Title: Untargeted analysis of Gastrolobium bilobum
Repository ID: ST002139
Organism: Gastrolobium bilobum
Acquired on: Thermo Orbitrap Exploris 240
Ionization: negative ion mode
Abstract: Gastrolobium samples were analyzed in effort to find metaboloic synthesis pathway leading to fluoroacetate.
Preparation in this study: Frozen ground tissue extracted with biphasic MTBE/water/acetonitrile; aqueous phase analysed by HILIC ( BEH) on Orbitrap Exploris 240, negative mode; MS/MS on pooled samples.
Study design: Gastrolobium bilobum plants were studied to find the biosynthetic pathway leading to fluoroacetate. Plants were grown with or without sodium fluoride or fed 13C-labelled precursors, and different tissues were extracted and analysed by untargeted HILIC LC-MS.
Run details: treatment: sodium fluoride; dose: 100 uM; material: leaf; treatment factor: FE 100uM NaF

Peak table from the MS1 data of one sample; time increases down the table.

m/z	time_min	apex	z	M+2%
390.0507	2.17	5.2e4	-	-
245.9710	2.17	1.1e5	-	-
326.1096	2.17	1.0e5	-	-
264.0615	2.17	7.6e4	-	-
313.9578	2.17	6.3e4	-	-
488.1624	2.17	5.3e4	-	-
242.0519	2.17	5.6e5	-	-
236.0152	2.17	2.4e5	-	-
343.0459	2.17	1.0e5	-	-
304.0028	2.17	9.7e4	-	-
168.0278	2.17	6.9e4	-	-
299.9191	2.18	5.9e5	1	-
293.0490	2.18	4.3e5	-	-
311.1098	2.18	2.3e5	-	-
163.0612	2.18	1.9e5	-	-
68.9959	2.18	9.8e4	-	-
281.0617	2.18	9.7e4	-	-
287.1089	2.18	7.5e4	-	-
219.0146	2.18	6.7e4	-	-
388.8758	2.18	6.6e4	-	-
216.0237	2.18	8.7e4	-	-
182.9780	2.18	8.1e4	-	-
453.0741	2.18	6.3e4	-	-
405.1016	2.18	1.2e5	-	-
128.9595	2.18	7.0e4	-	-
345.0916	2.18	6.2e4	-	-
273.9787	2.19	8.7e4	-	-
276.0337	2.19	6.3e5	-	-
327.0309	2.19	9.7e4	-	-
234.0233	2.19	6.4e4	-	-
132.9918	2.19	3.4e5	-	-
332.0837	2.19	2.7e5	-	-
461.1512	2.19	2.4e5	-	-
269.0879	2.19	2.3e5	-	-
383.0831	2.19	1.9e5	-	-
305.0645	2.19	1.4e5	-	-
305.0126	2.19	1.2e5	-	-
307.0615	2.19	9.3e4	-	-
288.9545	2.19	7.5e4	-	-
155.8742	2.19	6.2e4	-	-
533.1722	2.19	1.6e5	-	-
89.0244	2.20	4.6e5	-	-
387.1146	2.20	4.2e5	1	-
455.1019	2.20	1.3e5	-	-
197.9632	2.20	1.1e5	-	-
250.0181	2.20	7.5e4	-	-
277.0372	2.20	7.1e4	-	-
379.0840	2.20	6.8e4	-	-
404.1047	2.20	3.8e5	-	-
259.0435	2.20	2.8e5	-	-
377.0857	2.20	2.1e5	-	-
316.9478	2.20	5.9e4	-	-
171.0064	2.20	1.2e5	-	-
68.9959	2.20	1.1e5	-	-
401.1300	2.20	2.4e5	-	-
547.1881	2.20	1.0e5	-	-
469.1172	2.20	1.0e5	-	-
418.1203	2.21	1.8e5	-	-
391.1013	2.21	7.0e4	-	-
201.1356	2.21	6.0e4	-	-
290.9523	2.21	7.3e4	-	-
292.0053	2.21	5.5e4	-	-
194.9887	2.21	5.1e4	-	-
347.0345	2.21	1.3e5	-	-
352.0263	2.21	9.8e4	-	-
129.9364	2.21	6.5e4	-	-
202.0357	2.22	2.4e5	-	-
188.9416	2.22	1.6e5	-	-
398.0318	2.22	9.6e4	-	-
221.9027	2.22	6.2e4	-	-
454.0841	2.22	5.3e4	-	-
254.0518	2.22	3.9e5	-	-
454.1202	2.22	3.3e5	-	-
361.9819	2.22	2.2e5	-	-
305.0491	2.22	2.0e5	-	-
547.1030	2.22	1.8e5	1	-
325.0526	2.22	1.8e5	-	-
254.0154	2.22	1.7e5	-	-
356.9793	2.22	1.5e5	1	-
218.0670	2.22	1.5e5	-	-
376.0497	2.22	1.4e5	-	-
231.9164	2.22	1.3e5	-	-
402.9847	2.22	1.1e5	-	-
429.9690	2.22	7.8e4	-	-
360.0340	2.22	6.6e4	-	-
424.9669	2.22	6.5e4	-	-
291.0470	2.22	6.2e4	-	-
175.9418	2.22	6.2e4	-	-
363.8765	2.22	5.9e4	-	-
420.0135	2.22	5.8e4	-	-
142.0146	2.22	5.6e4	-	-
158.0459	2.22	2.5e5	-	-
248.9219	2.22	2.0e5	-	-
231.9468	2.22	1.1e5	-	-
185.9474	2.22	9.7e4	-	-
227.0585	2.22	7.9e4	-	-
204.0856	2.22	6.7e4	-	-
428.1047	2.22	6.3e4	-	-
189.9403	2.22	6.3e4	-	-
219.0511	2.22	5.5e4	-	-
